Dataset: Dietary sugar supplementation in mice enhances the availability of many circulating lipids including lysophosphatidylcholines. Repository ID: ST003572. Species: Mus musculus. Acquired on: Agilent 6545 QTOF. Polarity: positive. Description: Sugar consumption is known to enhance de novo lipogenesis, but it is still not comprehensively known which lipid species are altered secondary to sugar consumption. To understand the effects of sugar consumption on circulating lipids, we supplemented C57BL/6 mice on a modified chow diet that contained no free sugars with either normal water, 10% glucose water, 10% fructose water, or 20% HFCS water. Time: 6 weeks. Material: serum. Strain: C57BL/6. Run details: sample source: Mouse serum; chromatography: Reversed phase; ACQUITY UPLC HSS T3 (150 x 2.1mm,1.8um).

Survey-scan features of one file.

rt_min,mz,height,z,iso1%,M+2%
6.22,748.8,1.0e3,-,-,-
6.22,441.4,6.0e2,-,-,-
6.23,376.3,8.3e2,-,-,-
6.23,1298.7,3.7e2,-,-,-
6.25,283.3,1.5e3,-,-,-
6.25,390.9,2.5e2,-,-,-
6.27,298.3,6.4e2,-,-,-
6.27,616.5,2.8e2,-,-,-
6.28,908.6,3.9e2,-,-,-
6.29,508.4,5.6e2,-,-,-
6.30,319.3,5.3e2,-,-,-
6.30,1166.7,4.4e2,-,-,-
6.30,572.4,3.8e2,-,-,-
6.31,440.4,3.1e2,-,-,-
6.32,257.3,3.3e2,-,-,-
6.32,462.8,4.2e2,-,-,-
6.32,1342.7,2.9e2,-,-,-
6.32,634.5,2.7e2,-,-,-
6.33,658.5,8.2e2,1,47,-
6.33,358.4,5.0e2,-,-,-
6.33,528.4,4.2e2,-,-,-
6.33,264.9,3.0e2,-,-,-
6.35,522.4,3.7e2,-,-,-
6.39,506.2,8.6e2,-,-,-
6.39,321.2,7.5e2,-,-,-
6.39,672.4,2.9e2,-,-,-
6.40,614.5,1.1e3,-,-,-
6.40,748.8,9.4e2,-,-,-
6.40,430.4,7.3e2,-,-,-
6.40,281.3,3.2e2,-,-,-
6.40,1298.7,2.7e2,-,-,-
6.41,489.2,1.1e3,-,-,-
6.42,792.8,7.7e2,-,-,-
6.42,511.2,5.7e2,-,-,-
6.42,588.8,3.0e2,-,-,-
6.42,616.5,2.9e2,-,-,-
6.42,616.8,8.7e2,-,-,-
6.45,636.4,3.7e2,-,-,-
6.45,440.4,2.9e2,-,-,-
6.46,462.8,4.3e2,-,-,-
